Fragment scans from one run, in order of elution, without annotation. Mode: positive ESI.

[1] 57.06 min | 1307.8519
tall, over 25%: 1016.109	1017.127	1251.040 | medium, 5 to 25%: 428.707	522.553	623.709	768.859	786.912	853.224	855.045	869.320	942.802	1023.309	1249.250

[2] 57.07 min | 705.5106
tall, over 25%: 184.148	647.753	649.702	687.832 | medium, 5 to 25%: 185.046	562.832	563.719	564.746	593.601	607.798	645.912	686.821 | short, up to 5%: 585.797	627.862

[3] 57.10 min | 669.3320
tall, over 25%: 340.148	652.408 | medium, 5 to 25%: 651.104

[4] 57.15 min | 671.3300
tall, over 25%: 654.358 | medium, 5 to 25%: 340.153	342.192	653.080	655.086 | short, up to 5%: 341.165	541.503	652.355

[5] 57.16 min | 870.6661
tall, over 25%: 685.934	812.193	812.885	853.027 | medium, 5 to 25%: 184.183	556.720	684.951	758.070	758.973	811.039 | short, up to 5%: 603.797	612.628	810.006	838.941

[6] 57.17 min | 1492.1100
tall, over 25%: 603.747	604.728	605.735	606.715	744.754	745.790	746.753	747.739 | medium, 5 to 25%: 607.781	732.749	748.760	760.816	786.903 | short, up to 5%: 766.772

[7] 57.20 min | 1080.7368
tall, over 25%: 576.810	1063.109 | medium, 5 to 25%: 594.904	738.955	901.071	919.023 | short, up to 5%: 640.909	756.975	918.162

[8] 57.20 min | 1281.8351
tall, over 25%: 510.651	761.006	786.789	864.044	1022.711	1142.890 | medium, 5 to 25%: 560.559	742.962	769.030	800.837	1194.555	1211.253	1231.634	1255.541

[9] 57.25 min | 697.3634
tall, over 25%: 566.896	580.857	641.685	679.082	679.961 | medium, 5 to 25%: 565.840	569.795	595.768	599.688	621.714	635.127	640.321	653.973	680.842

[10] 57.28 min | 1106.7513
tall, over 25%: 299.327	584.912	800.782	880.821	895.345	921.013	942.978	944.009	945.022	952.298	1019.209	1034.136	1060.246	1069.132

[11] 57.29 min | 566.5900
tall, over 25%: 548.801	549.730 | medium, 5 to 25%: 510.531	531.712	547.957

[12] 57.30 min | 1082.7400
tall, over 25%: 1065.119 | medium, 5 to 25%: 577.843	578.803	596.869	920.931	1065.830 | short, up to 5%: 265.271	454.300	576.855	596.087	742.628	903.043	970.102	1051.293

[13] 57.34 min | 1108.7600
tall, over 25%: 522.577	547.474	622.841	670.103	745.928	767.008	770.856	852.911	889.288	946.785	1007.803	1031.576	1074.264	1077.229

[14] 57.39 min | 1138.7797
tall, over 25%: 536.541	552.479	652.869	976.989	1027.071 | medium, 5 to 25%: 401.395	419.688	511.756	556.823	719.892	1006.296	1052.415	1103.448	1104.079

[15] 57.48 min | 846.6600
tall, over 25%: 184.151	661.885 | medium, 5 to 25%: 184.851	659.904	660.910	828.922 | short, up to 5%: 663.646	787.878	788.999	828.279	829.757

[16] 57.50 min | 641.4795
tall, over 25%: 585.613	622.942	623.786 | medium, 5 to 25%: 340.327	510.762	567.609	583.831	584.794	604.963	610.646	624.570 | short, up to 5%: 511.754	529.688	580.854

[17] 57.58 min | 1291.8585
tall, over 25%: 603.307	639.635	659.967	706.910	707.842	721.963	946.297	993.875	1059.274	1089.142	1137.321	1179.425	1264.806	1274.453

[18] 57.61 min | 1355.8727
tall, over 25%: 786.841	787.829	788.758 | medium, 5 to 25%: 569.890	770.706	771.922	1153.021 | short, up to 5%: 568.822	718.809	719.793	772.967	991.141	1065.005	1338.222

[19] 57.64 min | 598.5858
tall, over 25%: 542.578	580.776	581.639 | medium, 5 to 25%: 230.205	248.225	466.728	467.743	540.714	541.636	553.706	562.771	568.807	570.760	579.858

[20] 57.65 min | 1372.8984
tall, over 25%: 786.958	787.932	788.889 | medium, 5 to 25%: 586.864	789.967 | short, up to 5%: 451.548	584.941	585.699	631.679	666.125	774.935	982.674	1115.321

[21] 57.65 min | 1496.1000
tall, over 25%: 603.726	629.847	726.791	744.682	752.835	770.785 | medium, 5 to 25%: 363.429	364.394	390.330	629.222	734.803	761.830	769.850	992.986

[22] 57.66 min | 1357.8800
tall, over 25%: 774.939	787.912 | medium, 5 to 25%: 761.900	786.838	788.954	789.879	1155.411	1340.356 | short, up to 5%: 571.938	772.769	784.131	791.044	870.311	1341.364

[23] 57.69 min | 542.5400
tall, over 25%: 285.298	524.530 | medium, 5 to 25%: 256.263	257.267	266.284	267.287	268.290	284.294	286.301	303.308	506.520	523.525 | short, up to 5%: 258.269	302.305

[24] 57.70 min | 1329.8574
tall, over 25%: 744.992	745.987	760.852	761.901	1039.069 | medium, 5 to 25%: 680.862	718.991	746.786	762.919	773.855	774.915	1127.190	1217.446	1311.611

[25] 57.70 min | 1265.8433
tall, over 25%: 249.785	497.026	632.308	662.652	780.001	888.135	964.131	975.098	1017.026	1029.996	1154.410	1236.291	1248.370	1251.471

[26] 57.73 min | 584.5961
tall, over 25%: 566.786 | medium, 5 to 25%: 422.668	464.759	468.655	496.671	510.713	524.723	538.742	567.744 | short, up to 5%: 436.667	450.680	478.691	508.718	528.571

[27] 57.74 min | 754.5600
tall, over 25%: 390.463	391.459	392.481	736.809 | short, up to 5%: 613.672	695.610	735.881

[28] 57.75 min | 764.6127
tall, over 25%: 184.138	390.434 | medium, 5 to 25%: 185.006	375.445	746.909 | short, up to 5%: 186.148	579.781	623.860	721.653

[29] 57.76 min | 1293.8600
tall, over 25%: 309.781	514.756	593.072	909.003	1008.070	1027.705	1084.239	1106.473	1140.293	1165.506	1182.594	1264.257	1267.444	1276.110

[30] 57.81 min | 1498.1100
tall, over 25%: 390.372	603.733	604.717	605.792	630.934	744.791	745.797	746.835	752.818	753.795	754.815 | medium, 5 to 25%: 629.816	771.896	995.192

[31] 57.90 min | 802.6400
tall, over 25%: 184.193	661.832	744.810	784.829 | medium, 5 to 25%: 185.144	186.215	453.533	499.496	603.898	617.822	741.741	742.846	743.915 | short, up to 5%: 439.334

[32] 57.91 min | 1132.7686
tall, over 25%: 309.361	600.620	628.880	646.759	809.069	971.015	992.285	1002.989	1020.477	1021.294	1114.886	1115.569 | medium, 5 to 25%: 908.955	994.002

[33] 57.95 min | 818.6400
tall, over 25%: 633.800 | medium, 5 to 25%: 632.828	759.842	800.825 | short, up to 5%: 184.148	631.896	634.645

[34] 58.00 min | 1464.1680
tall, over 25%: 720.870	721.829	744.837	745.867 | medium, 5 to 25%: 720.130	734.858	758.886	759.846	903.991	927.954 | short, up to 5%: 735.901	746.876	1405.506	1406.637

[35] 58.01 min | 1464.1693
tall, over 25%: 720.816	744.826 | medium, 5 to 25%: 718.795	719.817	734.843	745.804	746.795	758.838	903.850	927.888	1405.513

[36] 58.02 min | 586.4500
tall, over 25%: 530.601	567.835 | medium, 5 to 25%: 474.498	529.625	568.781 | short, up to 5%: 426.651	539.830

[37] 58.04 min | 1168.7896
tall, over 25%: 584.901	585.922	592.636	666.803	682.971	844.986	1007.049	1151.240 | medium, 5 to 25%: 379.437	542.625	548.770	581.620	800.027	1114.693

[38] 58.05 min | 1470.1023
tall, over 25%: 184.073 | medium, 5 to 25%: 185.077	186.826	336.286	447.923	603.536	631.425	677.871	754.082	834.713	1259.754	1297.752	1311.359	1357.140

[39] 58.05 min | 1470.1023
tall, over 25%: 603.743	726.810	744.757 | medium, 5 to 25%: 363.753	708.914	723.013	747.984	967.162 | short, up to 5%: 585.784	720.961	721.890	723.823	725.934	748.943

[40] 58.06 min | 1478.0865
tall, over 25%: 726.849	734.820	744.838	752.826 | medium, 5 to 25%: 364.436	390.462	585.728	611.853	732.909	733.887	745.955	758.972	760.822	974.988

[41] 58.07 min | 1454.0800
tall, over 25%: 184.073 | medium, 5 to 25%: 106.922	229.945	276.899	395.702	641.538	707.712	983.279	1079.662	1163.087	1163.417	1261.116	1297.890	1299.200

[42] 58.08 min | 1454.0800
tall, over 25%: 726.829	727.771	728.845	951.075 | medium, 5 to 25%: 586.797	709.790	720.921	734.943	950.115 | short, up to 5%: 585.760	587.866	708.940	733.878	949.186

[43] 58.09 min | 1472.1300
tall, over 25%: 603.710	604.736	605.761	726.860	727.847	744.820	745.809	746.791 | medium, 5 to 25%: 364.370	629.800	728.820	744.171	967.730	969.082

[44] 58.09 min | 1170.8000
tall, over 25%: 510.401	585.600	610.692	684.792	765.458	787.782	802.118	847.066	953.844	973.265	1009.232	1059.278	1112.992	1153.327

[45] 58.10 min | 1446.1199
tall, over 25%: 629.778	770.674 | medium, 5 to 25%: 578.791	591.743	630.652	719.940	720.756	768.989	992.956 | short, up to 5%: 364.389	603.777	676.770	744.646	771.558

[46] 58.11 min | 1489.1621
tall, over 25%: 744.851	745.845	746.868 | medium, 5 to 25%: 720.849	758.864	759.851	760.844	770.831	927.932	929.958 | short, up to 5%: 784.914	928.900	1430.628	1431.541

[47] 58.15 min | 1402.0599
tall, over 25%: 364.449	676.805	726.757 | medium, 5 to 25%: 535.782	585.800	675.471	899.170	949.115 | short, up to 5%: 708.850	725.541	727.570	745.955	746.979	834.984

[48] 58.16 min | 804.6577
tall, over 25%: 664.819 | medium, 5 to 25%: 620.884	787.955 | short, up to 5%: 606.859	666.088	746.914	747.991	762.846

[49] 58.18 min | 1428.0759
tall, over 25%: 364.395	702.730	726.699 | medium, 5 to 25%: 390.357	561.685	585.734	752.812	925.115	949.102	975.022 | short, up to 5%: 486.482	676.505	708.837	727.580

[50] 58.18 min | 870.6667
tall, over 25%: 184.073 | medium, 5 to 25%: 104.107	307.263	309.277	685.611 | short, up to 5%: 109.101	312.674	338.375	393.900	581.272	630.539	680.944	845.681

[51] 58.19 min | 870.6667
tall, over 25%: 685.852 | medium, 5 to 25%: 812.884	853.007 | short, up to 5%: 615.901	676.756	683.881	684.890	686.800	758.988	807.738	810.952	812.055	814.067

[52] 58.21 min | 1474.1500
tall, over 25%: 629.740	630.784	631.865	746.862	747.853	748.843	770.928	771.814	772.792 | medium, 5 to 25%: 604.811	605.805	702.863	745.935	1021.344

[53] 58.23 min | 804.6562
tall, over 25%: 184.073 | medium, 5 to 25%: 131.071	185.077	186.077	252.773	287.000 | short, up to 5%: 106.920	167.904	421.311	496.799	555.701	567.906	706.708	756.493

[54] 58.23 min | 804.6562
tall, over 25%: 663.790 | medium, 5 to 25%: 184.212	605.825	619.930	743.813	746.915	786.829 | short, up to 5%: 218.206	500.505	664.674	745.763	761.877

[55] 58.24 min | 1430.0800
tall, over 25%: 702.735	703.800	726.755	727.754	728.788 | medium, 5 to 25%: 365.386	562.728	586.797	704.860	752.853	926.078	927.153	950.058	951.074

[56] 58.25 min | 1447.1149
tall, over 25%: 504.522	603.729	604.702	605.703	702.757	744.730	745.805	746.861 | medium, 5 to 25%: 629.801	630.867	703.856	704.823	770.805	771.917

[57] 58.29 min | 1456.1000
tall, over 25%: 390.442	703.776	752.735	753.806	754.786 | medium, 5 to 25%: 364.440	365.452	612.878	613.750	702.744	704.864	952.152	953.241	976.050

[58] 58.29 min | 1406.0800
tall, over 25%: 364.411	702.813	703.791	704.776	926.122	927.111 | medium, 5 to 25%: 339.396	340.404	365.421	561.751	562.792	563.845	838.828	924.951

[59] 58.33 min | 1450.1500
tall, over 25%: 604.821	605.778	606.929	724.776	745.011	745.867	746.873	748.016	748.915	1310.331 | medium, 5 to 25%: 364.421	505.578	706.053	1358.608

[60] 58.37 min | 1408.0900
tall, over 25%: 340.396	364.411	365.411	366.424	702.896	703.846	704.780	705.711	706.786	927.084	928.130 | medium, 5 to 25%: 339.380	563.734	926.097

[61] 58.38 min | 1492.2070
tall, over 25%: 746.861	747.837 | medium, 5 to 25%: 746.201	748.820	760.841	761.838	929.959	930.918	1434.366 | short, up to 5%: 762.918	931.868

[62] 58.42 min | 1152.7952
tall, over 25%: 571.146	661.987	666.753	828.841	991.300	1135.238 | medium, 5 to 25%: 310.733	498.544	538.339	570.080	699.499	724.779	1041.942	1101.615

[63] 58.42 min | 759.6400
tall, over 25%: 184.104	618.749	741.915 | medium, 5 to 25%: 184.880 | short, up to 5%: 617.741

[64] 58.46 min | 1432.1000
tall, over 25%: 390.420	391.356	702.860	703.713	704.784	728.752	729.792	730.754	952.175	953.086 | medium, 5 to 25%: 364.307	562.853	589.820	951.471

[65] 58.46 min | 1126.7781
tall, over 25%: 498.475	640.814	750.667	766.889	801.533	803.056	965.092	965.738	1109.109 | medium, 5 to 25%: 548.392	829.954	1024.734	1066.802	1095.222

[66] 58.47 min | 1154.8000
tall, over 25%: 499.525	516.443	626.530	649.964	666.878	667.879	668.865	693.930	812.869	873.379	993.184	1000.569	1082.874	1137.319

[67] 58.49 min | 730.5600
tall, over 25%: 339.289	340.293	341.295 | medium, 5 to 25%: 184.073	390.276	391.279	392.282 | short, up to 5%: 292.300	293.302

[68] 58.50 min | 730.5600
tall, over 25%: 390.465	391.476	392.465	711.823 | medium, 5 to 25%: 341.418	712.838 | short, up to 5%: 561.727

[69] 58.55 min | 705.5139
tall, over 25%: 184.073 | medium, 5 to 25%: 340.295	341.295	342.298 | short, up to 5%: 196.783	217.966	230.749	274.318	332.878	343.301	366.272	372.806	575.269	600.706

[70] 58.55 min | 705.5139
tall, over 25%: 366.443	564.825	565.813	661.698	687.911	688.967 | medium, 5 to 25%: 184.163	563.784	649.797	650.721 | short, up to 5%: 185.133	566.695	647.790	687.134

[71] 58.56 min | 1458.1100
tall, over 25%: 390.407	391.394	728.760	729.788	730.766 | medium, 5 to 25%: 392.389	587.849	588.757	589.877	977.082	978.161	979.172 | short, up to 5%: 711.892	755.875

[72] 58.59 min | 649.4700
tall, over 25%: 592.635	593.574 | medium, 5 to 25%: 537.550	594.198	630.820 | short, up to 5%: 536.543	591.735	631.898

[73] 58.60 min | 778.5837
tall, over 25%: 390.441 | medium, 5 to 25%: 388.425	637.806	760.800 | short, up to 5%: 416.463	475.487	717.782

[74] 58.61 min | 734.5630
tall, over 25%: 184.122 | medium, 5 to 25%: 185.007	592.760	593.752	647.665 | short, up to 5%: 392.414	394.445	715.878	716.798

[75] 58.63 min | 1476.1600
tall, over 25%: 604.642	605.817	629.983	630.854	631.831	632.826	704.765	706.769	748.930	770.750	771.796	772.897	773.784	774.959

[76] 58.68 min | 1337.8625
tall, over 25%: 770.813	772.845 | medium, 5 to 25%: 771.829	773.969	1320.690 | short, up to 5%: 631.129	730.800	792.992	810.651	1135.315	1171.034	1240.567	1247.896	1280.657

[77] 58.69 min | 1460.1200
tall, over 25%: 390.466	391.426	591.786	728.794	729.851	730.798	731.736	980.166 | medium, 5 to 25%: 392.463	617.774	732.849	758.774	979.159	981.126

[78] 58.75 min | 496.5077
tall, over 25%: 123.105	167.218	191.208	440.435	460.847	462.523	466.717 | medium, 5 to 25%: 125.091	184.157	354.436	380.418	426.741	439.417	448.665

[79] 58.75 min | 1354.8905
tall, over 25%: 746.716	770.863	786.945	788.864	789.961 | medium, 5 to 25%: 566.859	568.911	584.921	747.928	771.915	772.941	773.964	787.863	1294.320

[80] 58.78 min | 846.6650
tall, over 25%: 104.107	184.073 | medium, 5 to 25%: 661.604	846.655 | short, up to 5%: 167.089	283.264	339.295	394.690	395.114	403.766	513.078	556.415	649.799	739.209

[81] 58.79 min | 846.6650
tall, over 25%: 661.864	788.894 | medium, 5 to 25%: 659.936	660.915	705.899	828.985 | short, up to 5%: 184.225	605.802	786.882	790.612

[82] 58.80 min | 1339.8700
tall, over 25%: 772.813	773.985 | medium, 5 to 25%: 771.676	774.980	1167.966 | short, up to 5%: 309.688	566.779	743.932	752.546	760.782	820.759	959.722	1136.977	1278.834

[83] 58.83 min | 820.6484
tall, over 25%: 184.073	255.231	311.294 | medium, 5 to 25%: 104.107	283.263	820.642 | short, up to 5%: 185.076	246.088	679.558

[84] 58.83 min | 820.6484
tall, over 25%: 184.114	283.356	635.888	679.910	761.848	762.939	802.974 | medium, 5 to 25%: 482.516	633.940	634.850	678.798	777.057	777.883	811.507

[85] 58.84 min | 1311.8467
tall, over 25%: 746.889 | medium, 5 to 25%: 566.883	744.807	745.844 | short, up to 5%: 504.239	742.040	767.915	771.851	772.984	1074.884	1104.154	1230.387	1294.990

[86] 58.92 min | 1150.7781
tall, over 25%: 646.769	664.981	989.088	1133.187 | medium, 5 to 25%: 426.357	539.687	552.486	783.274	790.743	813.691	883.838	990.896	1039.533	1093.417

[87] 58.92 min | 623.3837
tall, over 25%: 455.198	511.260 | medium, 5 to 25%: 567.322 | short, up to 5%: 399.135

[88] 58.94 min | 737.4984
tall, over 25%: 184.073	185.077	186.077	368.351 | medium, 5 to 25%: 123.117 | short, up to 5%: 93.904	106.919	146.982	281.229	292.299	295.315	326.659	450.121	520.034

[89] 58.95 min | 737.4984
tall, over 25%: 184.121	185.167	590.783	612.843	718.862	719.880 | medium, 5 to 25%: 186.150	596.766	613.737	679.765	680.926	681.904	702.832	720.776

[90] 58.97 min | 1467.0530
tall, over 25%: 721.859	722.818	728.729	740.715	746.997	747.975	761.915 | medium, 5 to 25%: 364.367	720.840	788.901	813.978	884.800	951.122	965.293

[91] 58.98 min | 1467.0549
tall, over 25%: 720.800	721.906	734.946	746.835	747.921 | medium, 5 to 25%: 679.942	694.854	704.672	723.927	732.993	735.817	788.857	806.163	929.856

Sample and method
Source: Homo sapiens
Instrument: LTQ Orbitrap Velos
Study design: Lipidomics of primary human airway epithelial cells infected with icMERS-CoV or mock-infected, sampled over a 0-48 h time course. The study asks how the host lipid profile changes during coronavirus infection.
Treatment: mock infection
Material: primary human airway epithelial cells
Time: 24 h
Method: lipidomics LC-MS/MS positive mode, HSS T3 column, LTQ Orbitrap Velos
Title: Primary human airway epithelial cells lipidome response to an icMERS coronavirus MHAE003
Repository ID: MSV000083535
